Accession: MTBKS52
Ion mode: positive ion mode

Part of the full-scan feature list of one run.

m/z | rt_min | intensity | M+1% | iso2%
163.096 | 3.38 | 1.1e1 | - | -
334.033 | 3.39 | 2.3e1 | - | -
581.135 | 3.39 | 1.3e1 | - | -
661.119 | 3.40 | 1.6e1 | - | -
117.089 | 3.40 | 1.5e1 | - | -
110.018 | 3.42 | 1.2e1 | - | -
112.958 | 3.42 | 1.1e1 | - | -
113.963 | 3.43 | 6.1e1 | - | -
128.950 | 3.43 | 4.7e1 | - | -
112.013 | 3.43 | 1.4e1 | - | -
147.041 | 3.44 | 4.6e1 | - | -
111.017 | 3.44 | 3.1e1 | - | -
757.177 | 3.45 | 1.3e1 | - | -
693.070 | 3.48 | 2.6e1 | - | -
145.926 | 3.50 | 1.6e1 | - | -
757.169 | 3.50 | 1.2e1 | - | -
179.078 | 3.50 | 1.1e1 | - | -
375.225 | 3.52 | 1.3e1 | - | -
114.968 | 3.53 | 1.2e1 | - | -
259.093 | 3.53 | 1.2e1 | - | -
457.111 | 3.55 | 2.9e1 | - | -
594.797 | 3.56 | 3.9e1 | - | -
743.197 | 3.56 | 2.6e1 | - | -
117.089 | 3.57 | 3.9e1 | - | -
437.173 | 3.59 | 3.4e1 | - | -
144.080 | 3.59 | 2.7e1 | - | -
603.125 | 3.60 | 5.0e1 | - | -
169.973 | 3.60 | 1.2e1 | - | -
115.963 | 3.60 | 1.2e1 | - | -
580.131 | 3.61 | 6.2e1 | - | -
634.046 | 3.61 | 3.9e1 | - | -
156.968 | 3.61 | 1.1e1 | - | -
579.124 | 3.63 | 3.6e1 | - | -
130.157 | 3.64 | 5.3e1 | - | -
141.955 | 3.64 | 3.6e1 | - | -
501.111 | 3.64 | 2.8e1 | - | -
288.008 | 3.65 | 1.1e1 | - | -
328.222 | 3.68 | 1.1e1 | - | -
128.951 | 3.69 | 5.3e1 | - | -
452.170 | 3.69 | 3.1e1 | - | -
157.997 | 3.69 | 1.3e1 | - | -
110.017 | 3.69 | 1.2e1 | - | -
114.967 | 3.69 | 1.2e1 | - | -
141.959 | 3.70 | 3.5e1 | - | -
147.044 | 3.70 | 2.9e1 | - | -
655.168 | 3.70 | 1.3e1 | - | -
621.201 | 3.71 | 3.0e1 | - | -
263.143 | 3.71 | 2.8e1 | - | -
743.201 | 3.73 | 3.6e1 | - | -
111.017 | 3.74 | 2.6e1 | - | -
606.306 | 3.74 | 1.3e1 | - | -
727.181 | 3.75 | 3.6e1 | - | -
141.956 | 3.75 | 3.5e1 | - | -
420.244 | 3.75 | 2.0e1 | - | -
112.015 | 3.75 | 1.4e1 | - | -
130.968 | 3.76 | 4.5e1 | - | -
186.952 | 3.76 | 3.2e1 | - | -
667.838 | 3.77 | 1.6e1 | - | -
452.166 | 3.78 | 4.8e1 | - | -
451.144 | 3.78 | 1.3e1 | - | -
634.055 | 3.80 | 6.8e1 | - | -
607.600 | 3.80 | 6.4e1 | - | -
1183.256 | 3.80 | 4.4e1 | - | -
636.066 | 3.80 | 2.7e1 | - | -
1795.341 | 3.81 | 4.9e1 | - | -
597.135 | 3.81 | 4.0e1 | - | -
619.097 | 3.81 | 3.2e1 | - | -
604.126 | 3.81 | 3.1e1 | - | -
682.064 | 3.81 | 2.4e1 | - | -
1218.206 | 3.81 | 2.1e1 | - | -
338.549 | 3.81 | 3.6e1 | - | -
683.060 | 3.81 | 2.0e1 | - | -
207.065 | 3.84 | 2.1e1 | - | -
634.554 | 3.86 | 1.7e1 | - | -
635.065 | 3.86 | 6.8e1 | - | -
583.857 | 3.86 | 2.5e1 | - | -
111.984 | 3.86 | 1.3e1 | - | -
1199.208 | 3.88 | 3.6e1 | - | -
588.143 | 3.88 | 2.1e1 | - | -
567.790 | 3.90 | 3.0e1 | - | -
186.953 | 3.90 | 1.9e1 | - | -
328.026 | 3.91 | 3.9e1 | - | -
529.106 | 3.91 | 1.1e1 | - | -
615.154 | 3.92 | 4.0e1 | - | -
545.035 | 3.93 | 2.4e1 | - | -
1276.250 | 3.93 | 2.4e1 | - | -
333.025 | 3.93 | 2.1e1 | - | -
145.931 | 3.93 | 1.4e1 | - | -
516.132 | 3.95 | 3.2e1 | - | -
339.080 | 3.95 | 1.6e1 | - | -
349.141 | 3.96 | 1.7e1 | - | -
757.192 | 3.97 | 4.8e1 | - | -
147.041 | 3.97 | 1.3e1 | - | -
182.960 | 3.97 | 1.2e1 | - | -
325.136 | 3.98 | 3.7e1 | - | -
111.018 | 3.98 | 3.0e1 | - | -
597.166 | 4.00 | 2.6e1 | - | -
130.965 | 4.01 | 4.7e1 | - | -
128.951 | 4.02 | 4.4e1 | - | -
115.965 | 4.02 | 1.8e1 | - | -
186.958 | 4.03 | 3.6e1 | - | -
435.965 | 4.03 | 1.3e1 | - | -
191.142 | 4.03 | 3.1e1 | - | -
442.128 | 4.03 | 3.0e1 | - | -
112.014 | 4.04 | 1.6e1 | - | -
568.475 | 4.06 | 6.6e1 | - | -
619.064 | 4.06 | 6.5e1 | - | -
592.101 | 4.07 | 6.7e1 | - | -
565.708 | 4.07 | 6.1e1 | - | -
591.606 | 4.07 | 4.6e1 | - | -
1746.352 | 4.07 | 4.4e1 | - | -
569.814 | 4.07 | 2.4e1 | - | -
603.103 | 4.08 | 3.9e1 | - | -
1294.182 | 4.08 | 6.2e1 | - | -
925.196 | 4.08 | 4.5e1 | - | -
259.199 | 4.09 | 5.8e1 | - | -
733.047 | 4.09 | 2.8e1 | - | -
788.226 | 4.09 | 1.9e1 | - | -
927.160 | 4.09 | 1.4e1 | - | -
640.269 | 4.11 | 3.6e1 | - | -
481.986 | 4.11 | 2.4e1 | - | -
448.102 | 4.13 | 4.9e1 | - | -
111.984 | 4.14 | 1.2e1 | - | -
957.141 | 4.15 | 1.8e1 | - | -
1182.190 | 4.16 | 6.0e1 | - | -
1184.213 | 4.16 | 4.3e1 | - | -
566.650 | 4.16 | 2.8e1 | - | -
956.124 | 4.16 | 2.6e1 | - | -
1186.224 | 4.16 | 1.9e1 | - | -
592.104 | 4.17 | 6.3e1 | - | -
548.147 | 4.17 | 6.2e1 | 26 | -
664.064 | 4.17 | 5.7e1 | - | -
1151.256 | 4.17 | 4.2e1 | - | -
618.560 | 4.18 | 1.7e1 | - | -
568.941 | 4.18 | 1.5e1 | - | -
115.962 | 4.18 | 1.2e1 | - | -
110.019 | 4.19 | 1.1e1 | - | -
181.046 | 4.20 | 6.0e1 | - | -
388.041 | 4.20 | 1.1e1 | - | -
577.145 | 4.23 | 2.4e1 | - | -
348.047 | 4.25 | 1.5e1 | - | -
610.260 | 4.26 | 5.9e1 | - | -
100.506 | 4.26 | 1.5e1 | - | -
611.151 | 4.27 | 3.9e1 | - | -
237.184 | 4.28 | 6.7e1 | - | -
618.136 | 4.28 | 3.1e1 | - | -
1211.274 | 4.29 | 3.7e1 | - | -
339.068 | 4.30 | 5.6e1 | - | -
434.114 | 4.30 | 5.4e1 | - | -
649.578 | 4.30 | 1.3e1 | - | -
536.223 | 4.30 | 5.7e1 | - | -
111.981 | 4.31 | 1.1e1 | - | -
169.970 | 4.32 | 1.5e1 | - | -
577.155 | 4.33 | 3.4e1 | - | -
182.956 | 4.36 | 1.5e1 | - | -
186.956 | 4.37 | 3.7e1 | - | -
537.232 | 4.37 | 1.5e1 | - | -
141.958 | 4.38 | 3.8e1 | - | -
780.161 | 4.38 | 1.9e1 | - | -
110.013 | 4.38 | 1.3e1 | - | -
105.034 | 4.39 | 5.2e1 | - | -
795.125 | 4.39 | 2.3e1 | - | -
197.079 | 4.40 | 6.8e1 | - | -
811.106 | 4.40 | 6.2e1 | - | -
536.216 | 4.40 | 4.7e1 | - | -
111.015 | 4.40 | 3.1e1 | - | -
147.047 | 4.40 | 1.6e1 | - | -
810.113 | 4.41 | 5.6e1 | - | -
755.170 | 4.41 | 3.5e1 | - | -
345.150 | 4.41 | 2.4e1 | - | -
809.178 | 4.42 | 5.7e1 | - | -
819.176 | 4.42 | 3.9e1 | - | -
801.180 | 4.42 | 3.5e1 | - | -
340.045 | 4.42 | 2.3e1 | - | -
843.115 | 4.42 | 1.6e1 | - | -
219.099 | 4.44 | 4.3e1 | - | -
663.127 | 4.44 | 2.5e1 | - | -
565.154 | 4.46 | 4.1e1 | - | -
577.157 | 4.46 | 2.2e1 | - | -
248.975 | 4.46 | 1.6e1 | - | -
556.171 | 4.46 | 1.6e1 | - | -
141.957 | 4.47 | 3.0e1 | - | -
611.164 | 4.47 | 2.7e1 | - | -
143.955 | 4.47 | 1.1e1 | - | -
155.032 | 4.47 | 2.5e1 | - | -
209.077 | 4.47 | 1.5e1 | - | -
593.141 | 4.48 | 2.7e1 | - | -
112.958 | 4.48 | 1.7e1 | - | -
496.211 | 4.50 | 6.4e1 | - | -
737.060 | 4.50 | 2.3e1 | - | -
355.173 | 4.52 | 1.6e1 | - | -
682.136 | 4.53 | 5.4e1 | - | -
597.155 | 4.53 | 1.6e1 | - | -
715.122 | 4.54 | 5.9e1 | - | -
565.149 | 4.54 | 4.4e1 | - | -
128.949 | 4.55 | 5.1e1 | - | -
758.194 | 4.58 | 5.8e1 | - | -
235.176 | 4.59 | 1.4e1 | - | -
143.116 | 4.59 | 1.2e1 | - | -
130.966 | 4.60 | 5.8e1 | - | -
169.975 | 4.61 | 1.6e1 | - | -
481.223 | 4.63 | 2.1e1 | - | -
163.130 | 4.63 | 4.5e1 | - | -
158.001 | 4.63 | 1.1e1 | - | -
107.068 | 4.64 | 1.1e1 | - | -
468.233 | 4.65 | 2.0e1 | - | -
543.176 | 4.66 | 5.3e1 | - | -
312.126 | 4.66 | 3.4e1 | - | -
137.060 | 4.66 | 2.6e1 | - | -
559.160 | 4.66 | 2.5e1 | - | -
609.176 | 4.68 | 3.9e1 | - | -
401.117 | 4.68 | 1.2e1 | - | -
596.156 | 4.68 | 3.0e1 | - | -
318.181 | 4.70 | 1.9e1 | - | -
112.013 | 4.71 | 2.0e1 | - | -
111.980 | 4.71 | 2.0e1 | - | -
128.951 | 4.73 | 5.0e1 | - | -
655.183 | 4.75 | 6.8e1 | - | -
112.959 | 4.75 | 1.3e1 | - | -
578.146 | 4.76 | 2.0e1 | - | -
114.970 | 4.76 | 1.5e1 | - | -
756.303 | 4.77 | 1.3e1 | - | -
408.178 | 4.78 | 1.7e1 | - | -
549.156 | 4.78 | 1.1e1 | - | -
801.224 | 4.79 | 3.7e1 | - | -
114.966 | 4.79 | 1.3e1 | - | -
111.017 | 4.79 | 4.2e1 | - | -
141.958 | 4.79 | 3.8e1 | - | -
110.015 | 4.80 | 1.6e1 | - | -
115.963 | 4.80 | 1.5e1 | - | -
207.061 | 4.83 | 4.9e1 | - | -
143.959 | 4.83 | 1.5e1 | - | -
100.508 | 4.83 | 1.4e1 | - | -
111.020 | 4.84 | 3.4e1 | - | -
450.210 | 4.84 | 1.7e1 | - | -
764.185 | 4.86 | 2.8e1 | - | -
833.203 | 4.86 | 2.4e1 | - | -
195.067 | 4.86 | 2.4e1 | - | -
809.633 | 4.86 | 1.3e1 | - | -
1625.321 | 4.87 | 3.5e1 | - | -
1571.396 | 4.87 | 3.3e1 | - | -
1565.336 | 4.87 | 3.1e1 | - | -
840.102 | 4.87 | 1.5e1 | - | -
795.120 | 4.88 | 5.8e1 | - | -
1541.399 | 4.88 | 4.9e1 | - | -
1594.314 | 4.88 | 4.3e1 | 135 | 76
809.139 | 4.88 | 3.4e1 | - | -
813.168 | 4.88 | 2.9e1 | - | -
1511.390 | 4.88 | 2.1e1 | - | -
413.553 | 4.88 | 1.4e1 | - | -
1256.232 | 4.88 | 1.3e1 | - | -
648.068 | 4.89 | 4.4e1 | - | -
798.153 | 4.89 | 3.6e1 | - | -
785.182 | 4.89 | 3.2e1 | - | -
186.952 | 4.90 | 3.5e1 | - | -
510.130 | 4.90 | 1.4e1 | - | -
677.171 | 4.91 | 4.4e1 | - | -
473.110 | 4.91 | 1.1e1 | - | -
463.118 | 4.92 | 3.7e1 | - | -
626.277 | 4.92 | 3.4e1 | - | -
641.175 | 4.92 | 1.9e1 | - | -
128.949 | 4.94 | 4.8e1 | - | -
186.956 | 4.94 | 3.3e1 | - | -
100.507 | 4.94 | 1.2e1 | - | -
156.965 | 4.94 | 1.1e1 | - | -
567.175 | 4.96 | 6.5e1 | - | -
581.146 | 4.96 | 5.9e1 | - | -
401.155 | 4.97 | 3.9e1 | - | -
625.274 | 4.97 | 3.4e1 | - | -
568.162 | 4.97 | 2.1e1 | - | -
343.132 | 4.97 | 1.7e1 | - | -
159.965 | 4.97 | 1.3e1 | - | -
580.161 | 4.98 | 4.8e1 | - | -
182.186 | 4.99 | 6.3e1 | - | -
112.015 | 4.99 | 1.9e1 | - | -
130.965 | 5.00 | 5.1e1 | - | -
672.190 | 5.00 | 2.6e1 | - | -
700.184 | 5.01 | 3.9e1 | - | -
128.953 | 5.01 | 6.6e1 | - | -
671.195 | 5.02 | 6.0e1 | - | -
595.162 | 5.02 | 5.5e1 | - | -
510.225 | 5.02 | 5.3e1 | - | -
115.964 | 5.02 | 1.6e1 | - | -
524.230 | 5.02 | 1.4e1 | - | -
100.509 | 5.03 | 1.5e1 | - | -
625.259 | 5.04 | 3.3e1 | - | -
738.094 | 5.04 | 2.3e1 | - | -
143.957 | 5.04 | 1.5e1 | - | -
171.994 | 5.04 | 1.4e1 | - | -
209.153 | 5.05 | 5.0e1 | - | -
534.205 | 5.05 | 2.1e1 | - | -
100.504 | 5.05 | 1.2e1 | - | -
701.154 | 5.06 | 3.2e1 | - | -
128.949 | 5.07 | 5.5e1 | - | -
545.185 | 5.07 | 2.6e1 | - | -
596.275 | 5.07 | 2.2e1 | - | -
655.168 | 5.07 | 5.1e1 | - | -
111.018 | 5.07 | 5.1e1 | - | -
341.135 | 5.07 | 1.9e1 | - | -
130.965 | 5.11 | 5.8e1 | 11 | -
112.011 | 5.11 | 1.8e1 | - | -
447.182 | 5.12 | 3.2e1 | - | -
111.982 | 5.12 | 2.3e1 | - | -
317.027 | 5.12 | 6.3e1 | - | -
594.269 | 5.13 | 5.5e1 | - | -
141.959 | 5.13 | 3.7e1 | - | -
110.017 | 5.13 | 1.8e1 | - | -
351.067 | 5.13 | 1.7e1 | - | -
569.183 | 5.14 | 6.2e1 | - | -
111.015 | 5.14 | 4.3e1 | - | -
393.194 | 5.15 | 4.9e1 | 35 | -
191.140 | 5.15 | 4.8e1 | - | -
133.098 | 5.15 | 2.1e1 | - | -
594.257 | 5.16 | 6.0e1 | - | -
825.101 | 5.17 | 1.1e1 | - | -
112.953 | 5.22 | 1.5e1 | - | -
105.033 | 5.23 | 3.8e1 | - | -
263.970 | 5.24 | 4.3e1 | - | -
801.238 | 5.24 | 3.0e1 | - | -
796.292 | 5.24 | 2.7e1 | - | -
123.041 | 5.24 | 2.5e1 | - | -
862.184 | 5.27 | 3.4e1 | - | -
145.928 | 5.27 | 1.2e1 | - | -
112.011 | 5.28 | 1.8e1 | - | -
158.006 | 5.28 | 1.1e1 | - | -
100.505 | 5.29 | 1.2e1 | - | -
1530.265 | 5.30 | 4.7e1 | - | -
493.653 | 5.30 | 1.8e1 | - | -
115.964 | 5.30 | 1.8e1 | - | -
522.241 | 5.31 | 5.9e1 | - | -
758.199 | 5.31 | 3.3e1 | - | -
515.107 | 5.31 | 2.6e1 | - | -
831.182 | 5.31 | 2.0e1 | - | -
332.078 | 5.31 | 1.8e1 | - | -
469.047 | 5.33 | 2.1e1 | - | -
717.197 | 5.34 | 1.1e1 | - | -
351.071 | 5.35 | 2.8e1 | - | -
847.218 | 5.35 | 2.4e1 | - | -
169.979 | 5.36 | 1.4e1 | - | -
195.138 | 5.37 | 4.7e1 | - | -
112.016 | 5.38 | 2.0e1 | - | -
141.956 | 5.39 | 4.0e1 | - | -
171.998 | 5.39 | 1.5e1 | - | -
815.206 | 5.40 | 3.7e1 | - | -
835.255 | 5.40 | 5.8e1 | - | -
159.962 | 5.41 | 1.6e1 | - | -
114.967 | 5.41 | 1.1e1 | - | -
520.226 | 5.42 | 5.4e1 | 26 | -
177.050 | 5.43 | 1.3e1 | - | -
186.956 | 5.45 | 4.1e1 | - | -
149.023 | 5.45 | 2.3e1 | - | -
112.958 | 5.45 | 1.3e1 | - | -
169.977 | 5.45 | 1.7e1 | - | -
115.962 | 5.45 | 1.6e1 | - | -
141.960 | 5.46 | 4.3e1 | - | -
171.995 | 5.46 | 1.4e1 | - | -
744.202 | 5.50 | 5.3e1 | - | -
175.146 | 5.50 | 3.0e1 | - | -
110.013 | 5.50 | 1.3e1 | - | -
159.968 | 5.50 | 1.1e1 | - | -
158.005 | 5.51 | 1.4e1 | - | -
186.957 | 5.51 | 4.4e1 | - | -
112.015 | 5.52 | 2.7e1 | - | -
588.075 | 5.52 | 1.9e1 | - | -
100.510 | 5.52 | 1.5e1 | - | -
759.203 | 5.53 | 5.6e1 | 44 | -
755.238 | 5.53 | 2.1e1 | - | -
111.984 | 5.53 | 2.0e1 | - | -
139.986 | 5.53 | 1.2e1 | - | -
714.204 | 5.54 | 5.5e1 | - | -
772.201 | 5.54 | 4.9e1 | - | -
671.187 | 5.54 | 3.2e1 | - | -
463.103 | 5.54 | 1.1e1 | - | -
516.158 | 5.55 | 4.5e1 | - | -
711.190 | 5.55 | 4.1e1 | - | -
715.188 | 5.56 | 4.4e1 | - | -
169.978 | 5.56 | 1.2e1 | - | -
111.017 | 5.57 | 4.9e1 | - | -
100.507 | 5.57 | 1.8e1 | - | -
285.169 | 5.58 | 1.6e1 | - | -
112.958 | 5.59 | 1.5e1 | - | -
113.963 | 5.62 | 6.3e1 | - | -
401.146 | 5.62 | 1.1e1 | - | -
130.965 | 5.63 | 6.2e1 | - | -
661.188 | 5.64 | 2.0e1 | - | -
721.214 | 5.64 | 1.3e1 | - | -
720.224 | 5.65 | 5.8e1 | - | -
112.956 | 5.65 | 1.5e1 | - | -
171.993 | 5.65 | 1.1e1 | - | -
599.304 | 5.67 | 4.8e1 | - | -
769.196 | 5.67 | 1.3e1 | - | -
419.141 | 5.68 | 1.7e1 | - | -
568.170 | 5.69 | 2.6e1 | - | -
115.964 | 5.69 | 2.2e1 | - | -
112.961 | 5.70 | 2.1e1 | - | -
159.963 | 5.70 | 1.8e1 | - | -
740.172 | 5.70 | 1.2e1 | - | -
739.189 | 5.71 | 3.5e1 | - | -
154.983 | 5.71 | 2.1e1 | - | -
143.954 | 5.71 | 1.3e1 | - | -
